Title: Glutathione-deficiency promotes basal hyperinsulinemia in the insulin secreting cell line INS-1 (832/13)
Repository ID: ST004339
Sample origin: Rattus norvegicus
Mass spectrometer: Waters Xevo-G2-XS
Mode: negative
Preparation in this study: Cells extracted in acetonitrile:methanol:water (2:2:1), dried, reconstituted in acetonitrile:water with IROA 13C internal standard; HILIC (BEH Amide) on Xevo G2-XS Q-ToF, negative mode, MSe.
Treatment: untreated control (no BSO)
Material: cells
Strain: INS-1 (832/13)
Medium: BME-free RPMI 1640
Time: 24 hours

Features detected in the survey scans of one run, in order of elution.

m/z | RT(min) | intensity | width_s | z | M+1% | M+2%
1187.907 | 7.90 | 1.2e4 | 1 | 2 | 122 | -
1076.550 | 7.90 | 1.1e4 | 2 | 3 | 180 | -
1198.556 | 7.90 | 8.1e3 | 2 | 2 | 142 | -
290.553 | 7.90 | 6.2e3 | 2 | - | - | -
273.002 | 7.90 | 1.1e4 | 1 | - | - | -
649.117 | 7.90 | 9.3e3 | 3 | - | - | -
885.111 | 7.90 | 7.3e3 | 2 | - | - | -
520.999 | 7.91 | 3.9e4 | 3 | - | - | -
387.047 | 7.91 | 2.3e4 | 13 | - | - | -
1032.967 | 7.91 | 5.8e3 | 2 | 2 | 105 | -
504.947 | 7.91 | 6.2e4 | 2 | - | - | -
313.924 | 7.91 | 4.1e4 | 3 | - | - | -
403.198 | 7.91 | 2.4e4 | 2 | - | - | -
400.956 | 7.91 | 1.6e4 | 5 | - | - | -
418.028 | 7.91 | 1.3e4 | 2 | 1 | 15 | -
520.014 | 7.91 | 1.2e4 | 5 | - | - | -
441.032 | 7.91 | 9.7e3 | 3 | - | - | -
134.046 | 7.91 | 8.7e3 | 4 | - | - | -
329.004 | 7.91 | 6.6e3 | 1 | 1 | 20 | -
493.942 | 7.91 | 6.4e3 | 2 | - | - | -
403.362 | 7.91 | 5.8e3 | 2 | - | - | -
464.951 | 7.92 | 8.1e4 | 2 | - | - | -
484.382 | 7.92 | 7.5e4 | 2 | - | - | -
256.903 | 7.92 | 6.5e4 | 3 | - | - | -
542.927 | 7.92 | 6.3e4 | 2 | 1 | 12 | 7
483.576 | 7.92 | 2.2e4 | 2 | - | - | -
1154.034 | 7.92 | 2.0e4 | 2 | 2 | 110 | -
575.983 | 7.92 | 1.4e4 | 2 | - | - | -
480.974 | 7.92 | 1.3e4 | 3 | - | - | -
487.244 | 7.92 | 1.2e4 | 2 | - | - | -
564.950 | 7.92 | 1.0e4 | 3 | - | - | -
566.961 | 7.92 | 8.8e3 | 2 | - | - | -
251.961 | 7.92 | 7.1e3 | 3 | - | - | -
769.015 | 7.92 | 6.4e3 | 3 | 3 | 127 | -
856.190 | 7.92 | 6.1e3 | 2 | 1 | 47 | -
629.017 | 7.92 | 5.8e3 | 3 | - | - | -
444.951 | 7.92 | 5.7e3 | 2 | - | - | -
158.924 | 7.92 | 5.8e4 | 3 | - | - | -
422.086 | 7.92 | 1.5e4 | 4 | 1 | 18 | -
1130.903 | 7.92 | 8.8e3 | 2 | 1 | 37 | -
869.097 | 7.92 | 8.6e3 | 2 | 3 | 135 | -
1131.238 | 7.92 | 7.9e3 | 2 | - | - | -
560.936 | 7.92 | 5.8e3 | 3 | - | - | -
811.704 | 7.93 | 6.2e4 | 2 | 3 | 128 | -
340.840 | 7.93 | 7.6e3 | 2 | - | - | -
608.523 | 7.93 | 6.5e3 | 2 | - | - | -
608.776 | 7.93 | 6.1e3 | 2 | 2 | 46 | -
372.959 | 7.93 | 4.5e4 | 4 | - | - | -
633.784 | 7.93 | 2.0e4 | 2 | 2 | 96 | -
355.933 | 7.93 | 9.9e3 | 3 | - | - | -
634.536 | 7.93 | 9.9e3 | 2 | - | - | -
652.171 | 7.93 | 9.4e3 | 2 | 1 | 32 | 17
353.002 | 7.93 | 8.6e3 | 2 | - | - | -
634.036 | 7.94 | 2.6e4 | 2 | 1 | 8 | -
805.369 | 7.94 | 8.2e3 | 2 | 3 | 118 | -
218.945 | 7.94 | 7.5e3 | 3 | - | - | -
358.879 | 7.94 | 6.3e3 | 2 | - | - | -
518.982 | 7.94 | 1.7e4 | 8 | - | - | -
328.923 | 7.94 | 9.7e3 | 2 | - | - | -
248.970 | 7.94 | 8.7e3 | 12 | - | - | -
618.097 | 7.94 | 7.2e3 | 3 | 1 | 27 | -
373.945 | 7.95 | 2.5e4 | 2 | - | - | -
606.073 | 7.95 | 2.4e4 | 12 | 1 | 20 | -
742.067 | 7.95 | 1.4e4 | 2 | 1 | 27 | -
309.505 | 7.95 | 5.6e3 | 2 | - | - | -
1016.463 | 7.95 | 7.5e4 | 3 | 2 | 100 | -
758.349 | 7.95 | 9.8e3 | 2 | - | - | -
540.053 | 7.95 | 9.4e3 | 6 | - | - | -
677.303 | 7.95 | 6.8e3 | 2 | 3 | 130 | -
625.155 | 7.95 | 5.8e3 | 3 | - | - | -
1137.529 | 7.96 | 2.6e4 | 3 | 2 | 130 | -
234.914 | 7.96 | 2.2e4 | 3 | - | - | -
236.904 | 7.96 | 9.0e3 | 2 | - | - | -
710.166 | 7.96 | 7.7e3 | 2 | - | - | -
554.125 | 7.96 | 7.7e3 | 4 | - | - | -
546.542 | 7.96 | 6.5e3 | 3 | 2 | 46 | -
376.097 | 7.96 | 6.0e3 | 3 | - | - | -
433.121 | 7.96 | 5.8e3 | 2 | - | - | -
728.177 | 7.97 | 1.4e4 | 2 | - | - | -
554.120 | 7.97 | 1.0e4 | 3 | - | - | -
578.121 | 7.97 | 8.8e3 | 2 | - | - | -
610.114 | 7.97 | 4.5e4 | 5 | - | - | -
654.148 | 7.97 | 1.0e4 | 2 | - | - | -
596.130 | 7.97 | 6.5e3 | 2 | 1 | 36 | -
159.055 | 7.98 | 1.0e4 | 2 | - | - | -
753.173 | 7.98 | 9.5e3 | 6 | - | - | -
633.126 | 7.98 | 6.6e4 | 2 | 1 | 19 | 14
612.606 | 7.98 | 5.8e4 | 2 | - | - | -
534.567 | 7.98 | 5.2e4 | 3 | 2 | 35 | -
667.065 | 7.98 | 4.8e4 | 2 | 1 | 20 | 48
272.089 | 7.98 | 3.2e4 | 3 | - | - | -
304.060 | 7.98 | 2.5e4 | 2 | - | - | -
247.035 | 7.98 | 1.7e4 | 2 | - | - | -
338.049 | 7.98 | 1.6e4 | 2 | - | - | -
306.568 | 7.98 | 1.6e4 | 2 | - | - | -
333.028 | 7.98 | 1.4e4 | 3 | 2 | 34 | -
305.386 | 7.98 | 1.4e4 | 1 | - | - | -
334.023 | 7.98 | 7.2e3 | 2 | 2 | 30 | -
316.057 | 7.98 | 6.7e3 | 2 | - | - | -
296.062 | 7.98 | 6.6e3 | 2 | - | - | -
715.111 | 7.99 | 3.6e4 | 3 | 1 | 24 | 14
615.143 | 7.99 | 1.9e4 | 2 | 1 | 40 | -
800.827 | 7.99 | 1.7e4 | 2 | 2 | 85 | -
990.964 | 7.99 | 1.4e4 | 2 | 2 | 101 | -
812.701 | 7.99 | 9.8e3 | 2 | - | - | -
593.135 | 7.99 | 9.3e3 | 3 | - | - | -
402.010 | 7.99 | 4.7e4 | 3 | - | - | -
731.322 | 7.99 | 2.5e4 | 2 | 3 | 127 | -
482.199 | 7.99 | 1.6e4 | 2 | - | - | -
755.177 | 7.99 | 1.1e4 | 3 | 1 | 40 | 25
563.123 | 7.99 | 9.7e3 | 3 | - | - | -
497.971 | 7.99 | 8.6e3 | 5 | - | - | -
384.000 | 7.99 | 7.2e3 | 2 | - | - | -
816.194 | 7.99 | 6.9e3 | 2 | 1 | 48 | -
691.113 | 7.99 | 6.7e3 | 3 | - | - | -
480.945 | 8.00 | 5.1e4 | 3 | - | - | -
749.186 | 8.00 | 2.6e4 | 3 | 1 | 29 | 17
566.183 | 8.00 | 1.9e4 | 2 | 1 | 32 | -
438.081 | 8.00 | 8.9e3 | 2 | - | - | -
771.183 | 8.00 | 7.8e3 | 3 | - | - | -
585.955 | 8.00 | 6.4e3 | 3 | - | - | -
500.099 | 8.00 | 6.3e3 | 3 | - | - | -
549.116 | 8.00 | 6.2e3 | 5 | - | - | -
209.029 | 8.00 | 5.7e3 | 11 | - | - | -
294.082 | 8.00 | 7.9e4 | 10 | 1 | 11 | -
520.569 | 8.00 | 1.7e4 | 2 | - | - | -
217.119 | 8.00 | 1.1e4 | 3 | - | - | -
1050.985 | 8.00 | 9.6e3 | 2 | - | - | -
626.146 | 8.00 | 8.8e3 | 2 | 1 | 31 | -
840.386 | 8.00 | 8.1e3 | 2 | - | - | -
1050.226 | 8.00 | 7.6e3 | 1 | 2 | 106 | -
1155.549 | 8.00 | 5.8e3 | 3 | - | - | -
621.165 | 8.01 | 5.6e4 | 2 | 1 | 24 | -
145.375 | 8.01 | 2.6e4 | 2 | - | - | -
744.172 | 8.01 | 2.4e4 | 2 | 1 | 29 | 16
552.169 | 8.01 | 1.9e4 | 2 | 1 | 23 | -
319.063 | 8.01 | 9.8e3 | 3 | - | - | -
665.154 | 8.01 | 9.3e3 | 4 | 1 | 47 | -
555.064 | 8.01 | 8.4e3 | 2 | - | - | -
227.099 | 8.01 | 7.8e3 | 5 | - | - | -
151.117 | 8.01 | 7.2e3 | 3 | - | - | -
538.151 | 8.01 | 2.6e4 | 2 | 1 | 19 | -
280.105 | 8.01 | 9.3e3 | 8 | - | - | -
328.923 | 8.02 | 2.0e4 | 2 | - | - | -
881.857 | 8.02 | 1.4e4 | 2 | 2 | 83 | -
461.950 | 8.02 | 8.2e3 | 3 | - | - | -
495.956 | 8.02 | 7.6e3 | 6 | - | - | -
257.008 | 8.02 | 6.1e3 | 3 | - | - | -
346.934 | 8.02 | 6.1e3 | 3 | - | - | -
1109.398 | 8.02 | 5.5e3 | 2 | - | - | -
706.147 | 8.02 | 2.7e4 | 2 | 1 | 28 | 15
543.963 | 8.02 | 1.6e4 | 3 | 1 | 13 | -
522.213 | 8.02 | 1.1e4 | 2 | - | - | -
1091.248 | 8.02 | 7.0e3 | 2 | - | - | -
442.017 | 8.03 | 7.1e4 | 2 | 1 | 9 | 3
356.385 | 8.03 | 2.5e4 | 2 | 3 | 38 | -
546.072 | 8.03 | 2.2e4 | 2 | 2 | 41 | -
535.316 | 8.03 | 1.4e4 | 1 | - | - | -
669.151 | 8.03 | 1.4e4 | 3 | 1 | 32 | -
547.063 | 8.03 | 9.8e3 | 2 | 2 | 39 | -
1093.160 | 8.03 | 8.9e3 | 2 | 1 | 46 | -
644.147 | 8.03 | 8.1e3 | 2 | - | - | -
991.215 | 8.03 | 7.3e3 | 2 | - | - | -
662.155 | 8.03 | 7.2e3 | 3 | 1 | 34 | 24
1071.991 | 8.03 | 6.3e3 | 2 | 2 | 115 | -
424.006 | 8.03 | 6.1e3 | 2 | - | - | -
1090.994 | 8.03 | 6.0e3 | 2 | 2 | 97 | -
609.187 | 8.03 | 5.6e3 | 4 | - | - | -
449.319 | 8.03 | 7.3e4 | 2 | - | - | -
369.094 | 8.03 | 3.8e4 | 2 | 1 | 16 | -
449.491 | 8.03 | 2.2e4 | 1 | - | - | -
595.180 | 8.03 | 1.2e4 | 2 | 1 | 26 | -
345.092 | 8.03 | 1.1e4 | 2 | - | - | -
584.140 | 8.03 | 1.1e4 | 3 | 1 | 30 | -
533.172 | 8.03 | 7.3e3 | 2 | - | - | -
352.968 | 8.04 | 8.5e4 | 2 | 1 | 6 | -
773.479 | 8.04 | 8.0e4 | 2 | - | - | -
711.199 | 8.04 | 3.3e4 | 2 | - | - | -
548.111 | 8.04 | 2.5e4 | 6 | - | - | -
773.710 | 8.04 | 2.3e4 | 2 | - | - | -
254.990 | 8.04 | 1.9e4 | 3 | - | - | -
783.217 | 8.04 | 9.6e3 | 2 | 1 | 36 | -
341.078 | 8.04 | 6.3e3 | 3 | - | - | -
653.155 | 8.04 | 5.5e4 | 2 | 1 | 26 | 12
326.073 | 8.04 | 4.9e4 | 2 | 2 | 29 | -
729.209 | 8.04 | 3.3e4 | 2 | - | - | -
975.301 | 8.04 | 2.0e4 | 2 | 1 | 38 | -
364.098 | 8.04 | 1.8e4 | 2 | 2 | 30 | -
795.182 | 8.04 | 1.3e4 | 2 | 1 | 31 | 25
781.185 | 8.04 | 8.7e3 | 5 | 1 | 33 | -
755.188 | 8.04 | 7.9e3 | 2 | - | - | -
635.143 | 8.04 | 6.8e3 | 3 | 1 | 31 | -
479.962 | 8.05 | 3.1e4 | 3 | - | - | -
706.291 | 8.05 | 2.4e4 | 2 | 2 | 64 | -
176.934 | 8.06 | 2.2e4 | 4 | - | - | -
314.907 | 8.06 | 8.5e3 | 2 | - | - | -
435.123 | 8.06 | 7.5e3 | 11 | 1 | 28 | -
445.083 | 8.06 | 7.1e3 | 4 | - | - | -
905.243 | 8.06 | 5.8e3 | 2 | - | - | -
338.988 | 8.08 | 2.3e4 | 4 | - | - | -
616.111 | 8.08 | 1.8e4 | 3 | 2 | 42 | -
1129.488 | 8.08 | 9.8e3 | 2 | - | - | -
1125.154 | 8.08 | 6.2e3 | 2 | 3 | 190 | -
236.901 | 8.08 | 5.5e3 | 3 | - | - | -
1129.824 | 8.08 | 8.6e3 | 2 | - | - | -
480.093 | 8.08 | 6.0e3 | 2 | - | - | -
935.255 | 8.10 | 3.0e4 | 2 | 1 | 40 | 18
248.973 | 8.10 | 7.7e3 | 2 | - | - | -
398.823 | 8.10 | 3.1e4 | 2 | - | - | -
318.857 | 8.10 | 1.4e4 | 2 | - | - | -
984.304 | 8.12 | 1.1e4 | 1 | - | - | -
1199.490 | 8.14 | 1.1e4 | 2 | 2 | 99 | -
1049.802 | 8.14 | 8.4e3 | 3 | - | - | -
988.981 | 8.14 | 7.7e3 | 3 | - | - | -
1050.918 | 8.14 | 6.4e3 | 4 | 1 | 55 | -
1119.185 | 8.14 | 6.0e3 | 3 | 1 | 89 | -
1198.126 | 8.14 | 5.5e4 | 3 | - | - | -
1118.382 | 8.14 | 4.2e4 | 3 | - | - | -
1198.555 | 8.14 | 4.1e4 | 3 | - | - | -
1048.484 | 8.14 | 3.0e4 | 4 | - | - | -
986.635 | 8.14 | 2.6e4 | 3 | - | - | -
1198.700 | 8.14 | 2.4e4 | 3 | - | - | -
986.516 | 8.14 | 2.2e4 | 3 | - | - | -
986.750 | 8.14 | 2.1e4 | 2 | 1 | 31 | -
1048.609 | 8.14 | 2.1e4 | 4 | 1 | 41 | -
1118.719 | 8.14 | 1.7e4 | 3 | - | - | -
882.615 | 8.14 | 1.4e4 | 3 | - | - | -
1198.835 | 8.14 | 1.4e4 | 3 | - | - | -
931.981 | 8.14 | 1.4e4 | 3 | - | - | -
217.001 | 8.14 | 8.6e3 | 5 | - | - | -
1197.124 | 8.14 | 8.5e3 | 2 | - | - | -
1120.046 | 8.14 | 7.6e3 | 2 | 1 | 98 | -
1117.185 | 8.14 | 7.6e3 | 3 | - | - | -
1117.319 | 8.14 | 6.9e3 | 3 | - | - | -
1049.977 | 8.14 | 5.8e3 | 3 | - | - | -
1118.517 | 8.15 | 3.5e4 | 3 | - | - | -
1048.361 | 8.15 | 3.5e4 | 3 | - | - | -
1118.651 | 8.15 | 2.2e4 | 3 | 1 | 46 | -
931.869 | 8.15 | 1.9e4 | 3 | - | - | -
931.707 | 8.15 | 1.9e4 | 3 | - | - | -
1118.784 | 8.15 | 1.3e4 | 3 | - | - | -
882.774 | 8.15 | 1.2e4 | 3 | - | - | -
1128.988 | 8.15 | 8.4e3 | 3 | - | - | -
1120.913 | 8.15 | 8.2e3 | 3 | - | - | -
985.632 | 8.15 | 7.8e3 | 3 | - | - | -
1118.917 | 8.15 | 7.8e3 | 4 | - | - | -
1047.298 | 8.15 | 7.6e3 | 2 | - | - | -
932.100 | 8.15 | 7.0e3 | 4 | - | - | -
1047.484 | 8.15 | 6.0e3 | 3 | - | - | -
1051.044 | 8.15 | 5.6e3 | 2 | - | - | -
1137.360 | 8.16 | 3.1e4 | 3 | 1 | 46 | 19
159.112 | 8.16 | 1.0e4 | 3 | - | - | -
1117.116 | 8.16 | 8.3e3 | 3 | - | - | -
1058.615 | 8.16 | 7.0e3 | 2 | - | - | -
1058.485 | 8.16 | 6.9e3 | 3 | - | - | -
1050.800 | 8.16 | 6.6e3 | 3 | - | - | -
556.164 | 8.17 | 7.9e3 | 2 | 2 | 57 | -
552.003 | 8.17 | 6.7e3 | 6 | - | - | -
609.206 | 8.18 | 1.4e4 | 2 | 2 | 52 | -
478.790 | 8.19 | 1.0e4 | 2 | - | - | -
690.234 | 8.19 | 2.0e4 | 2 | 2 | 55 | -
620.687 | 8.20 | 9.8e3 | 2 | - | - | -
1158.409 | 8.20 | 5.7e3 | 2 | - | - | -
280.101 | 8.22 | 6.0e3 | 5 | - | - | -
685.208 | 8.23 | 6.8e3 | 2 | 2 | 61 | -
1128.328 | 8.25 | 8.3e3 | 2 | 1 | 48 | 18
929.300 | 8.25 | 6.1e3 | 3 | 1 | 37 | -
255.235 | 8.25 | 6.5e3 | 3 | - | - | -
236.904 | 8.27 | 8.5e3 | 8 | - | - | -
996.201 | 8.27 | 5.6e3 | 2 | - | - | -
248.970 | 8.28 | 7.9e3 | 9 | - | - | -
236.907 | 8.30 | 8.6e3 | 19 | - | - | -
280.105 | 8.30 | 6.3e3 | 6 | - | - | -
425.080 | 8.31 | 2.3e4 | 36 | - | - | -
248.973 | 8.31 | 8.1e3 | 4 | - | - | -
329.004 | 8.32 | 5.9e3 | 28 | - | - | -
294.879 | 8.33 | 2.2e4 | 27 | 1 | 14 | -
235.913 | 8.34 | 6.9e3 | 27 | - | - | -
252.924 | 8.34 | 1.1e4 | 24 | - | - | -
174.948 | 8.35 | 4.6e4 | 84 | - | - | -
280.105 | 8.35 | 7.3e3 | 5 | - | - | -
256.962 | 8.35 | 6.3e3 | 5 | - | - | -
234.914 | 8.35 | 7.8e4 | 28 | - | - | -
312.891 | 8.35 | 1.5e4 | 25 | - | - | -
248.970 | 8.37 | 7.8e3 | 11 | - | - | -
372.857 | 8.38 | 8.3e3 | 25 | - | - | -
134.864 | 8.41 | 1.2e4 | 3 | - | - | -
132.866 | 8.42 | 1.1e4 | 3 | - | - | -
256.958 | 8.44 | 7.0e3 | 2 | - | - | -
344.996 | 8.45 | 5.7e3 | 19 | - | - | -
232.922 | 8.45 | 2.4e4 | 3 | - | - | -
237.090 | 8.46 | 8.0e4 | 64 | 1 | 8 | 4
343.994 | 8.47 | 4.5e4 | 17 | - | - | -
280.105 | 8.47 | 7.1e3 | 5 | - | - | -
255.232 | 8.48 | 7.9e3 | 41 | - | - | -
256.962 | 8.52 | 7.5e3 | 11 | - | - | -
477.189 | 8.53 | 6.1e3 | 38 | - | - | -
252.921 | 8.55 | 6.7e3 | 3 | - | - | -
308.098 | 8.56 | 2.1e4 | 83 | - | - | -
256.958 | 8.59 | 7.7e3 | 5 | - | - | -
273.889 | 8.62 | 6.8e3 | 17 | - | - | -
280.101 | 8.63 | 7.8e3 | 4 | - | - | -
248.970 | 8.63 | 7.7e3 | 6 | - | - | -
132.029 | 8.63 | 7.8e3 | 67 | - | - | -
309.101 | 8.69 | 5.6e3 | 92 | - | - | -
280.105 | 8.69 | 9.1e3 | 8 | - | - | -
248.973 | 8.71 | 7.6e3 | 8 | - | - | -
274.883 | 8.72 | 6.9e3 | 5 | - | - | -
449.158 | 8.76 | 6.0e3 | 23 | - | - | -
683.267 | 8.78 | 1.2e4 | 5 | 1 | 29 | 14
248.970 | 8.79 | 7.8e3 | 3 | - | - | -
280.101 | 8.81 | 8.1e3 | 6 | - | - | -
286.910 | 8.83 | 6.1e3 | 8 | - | - | -
248.973 | 8.84 | 7.9e3 | 6 | - | - | -
280.101 | 8.88 | 7.7e3 | 4 | - | - | -
273.889 | 8.90 | 6.7e3 | 11 | - | - | -
286.914 | 8.91 | 7.3e3 | 3 | - | - | -
221.028 | 8.92 | 6.0e3 | 3 | - | - | -
214.913 | 8.95 | 6.7e3 | 13 | - | - | -
214.916 | 8.98 | 6.1e3 | 3 | - | - | -
221.028 | 9.03 | 6.2e3 | 7 | 1 | 26 | -
248.973 | 9.04 | 8.0e3 | 8 | - | - | -
274.883 | 9.05 | 1.2e4 | 19 | 1 | 22 | -
337.208 | 9.05 | 6.7e3 | 3 | - | - | -
214.913 | 9.08 | 7.8e3 | 10 | - | - | -
280.105 | 9.09 | 7.3e3 | 6 | - | - | -
280.101 | 9.12 | 7.2e3 | 4 | - | - | -
286.910 | 9.14 | 9.2e3 | 10 | - | - | -
248.970 | 9.16 | 8.6e3 | 13 | - | - | -
221.031 | 9.16 | 6.7e3 | 5 | - | - | -
214.916 | 9.16 | 6.5e3 | 2 | - | - | -
280.105 | 9.21 | 7.0e3 | 10 | - | - | -
248.973 | 9.22 | 8.8e3 | 4 | - | - | -
248.970 | 9.25 | 8.6e3 | 2 | - | - | -
274.879 | 9.26 | 1.5e4 | 1 | - | - | -
286.914 | 9.28 | 1.0e4 | 6 | - | - | -
286.910 | 9.30 | 1.0e4 | 4 | - | - | -
234.917 | 9.31 | 3.8e4 | 5 | - | - | -
194.905 | 9.33 | 2.1e4 | 68 | - | - | -
449.162 | 9.34 | 5.7e3 | 3 | - | - | -
286.914 | 9.36 | 1.1e4 | 3 | - | - | -
273.892 | 9.36 | 6.6e3 | 3 | - | - | -
449.158 | 9.37 | 6.2e3 | 42 | - | - | -
280.105 | 9.38 | 6.1e3 | 8 | - | - | -
156.943 | 9.38 | 6.0e3 | 63 | - | - | -
177.902 | 9.39 | 7.2e3 | 68 | - | - | -
248.970 | 9.40 | 1.0e4 | 9 | - | - | -
234.917 | 9.44 | 3.8e4 | 2 | - | - | -
155.946 | 9.45 | 7.8e3 | 62 | - | - | -
274.883 | 9.51 | 1.6e4 | 3 | - | - | -
258.922 | 9.51 | 6.1e3 | 15 | - | - | -
173.090 | 9.51 | 5.6e3 | 25 | - | - | -
221.031 | 9.52 | 7.3e3 | 23 | - | - | -
196.992 | 9.53 | 5.9e4 | 63 | - | - | -
234.917 | 9.53 | 3.6e4 | 6 | - | - | -
173.956 | 9.54 | 2.2e4 | 57 | - | - | -
292.891 | 9.55 | 5.5e4 | 38 | - | - | -
294.883 | 9.55 | 1.6e4 | 59 | - | - | -
233.923 | 9.55 | 1.5e4 | 49 | - | - | -
316.927 | 9.55 | 6.0e3 | 45 | - | - | -
370.868 | 9.55 | 1.7e4 | 30 | 1 | 20 | -
197.994 | 9.55 | 7.2e3 | 61 | - | - | -
310.901 | 9.56 | 1.1e4 | 40 | 1 | 23 | -
256.962 | 9.56 | 2.5e4 | 48 | - | - | -
274.879 | 9.56 | 2.1e4 | 10 | 1 | 19 | -
293.890 | 9.56 | 9.5e3 | 41 | - | - | -
258.918 | 9.56 | 6.3e3 | 3 | - | - | -
352.857 | 9.57 | 7.7e3 | 34 | 1 | 25 | 31
336.898 | 9.58 | 1.1e4 | 52 | - | - | -
286.910 | 9.59 | 1.3e4 | 8 | 1 | 17 | 46
214.913 | 9.59 | 9.9e3 | 39 | - | - | -
208.933 | 9.61 | 1.7e4 | 60 | - | - | -
210.931 | 9.61 | 6.6e3 | 66 | - | - | -
256.958 | 9.63 | 1.6e4 | 6 | - | - | -
312.171 | 9.69 | 2.1e4 | 12 | - | - | -
382.234 | 9.69 | 1.7e4 | 11 | - | - | -
325.512 | 9.70 | 3.6e4 | 8 | - | - | -
421.226 | 9.70 | 1.6e4 | 11 | - | - | -
294.181 | 9.70 | 9.9e3 | 10 | - | - | -
307.194 | 9.70 | 9.5e3 | 10 | - | - | -
557.336 | 9.70 | 7.0e3 | 10 | - | - | -
577.125 | 9.70 | 6.4e3 | 13 | - | - | -
473.281 | 9.70 | 6.0e3 | 11 | 1 | 34 | -
425.257 | 9.71 | 5.3e4 | 10 | 1 | 20 | 7
469.283 | 9.71 | 2.9e4 | 10 | 1 | 24 | 7
297.152 | 9.71 | 1.6e4 | 17 | 1 | 20 | -
265.146 | 9.71 | 1.1e4 | 21 | - | - | -
313.168 | 9.71 | 6.1e3 | 14 | - | - | -
293.179 | 9.72 | 7.6e4 | 10 | - | - | -
513.308 | 9.72 | 1.5e4 | 11 | 1 | 26 | -
286.910 | 9.72 | 7.7e3 | 8 | - | - | -
398.234 | 9.72 | 8.4e3 | 9 | - | - | -
326.516 | 9.72 | 6.4e3 | 6 | - | - | -
383.229 | 9.72 | 5.7e3 | 9 | 1 | 20 | -
183.011 | 9.74 | 1.4e4 | 9 | 1 | 9 | -
269.246 | 9.75 | 1.1e4 | 6 | - | - | -
284.267 | 9.78 | 9.2e3 | 22 | - | - | -
269.249 | 9.83 | 1.0e4 | 10 | - | - | -
248.973 | 9.89 | 6.9e4 | 45 | 1 | 2 | -
212.339 | 9.99 | 8.5e3 | 14 | - | - | -
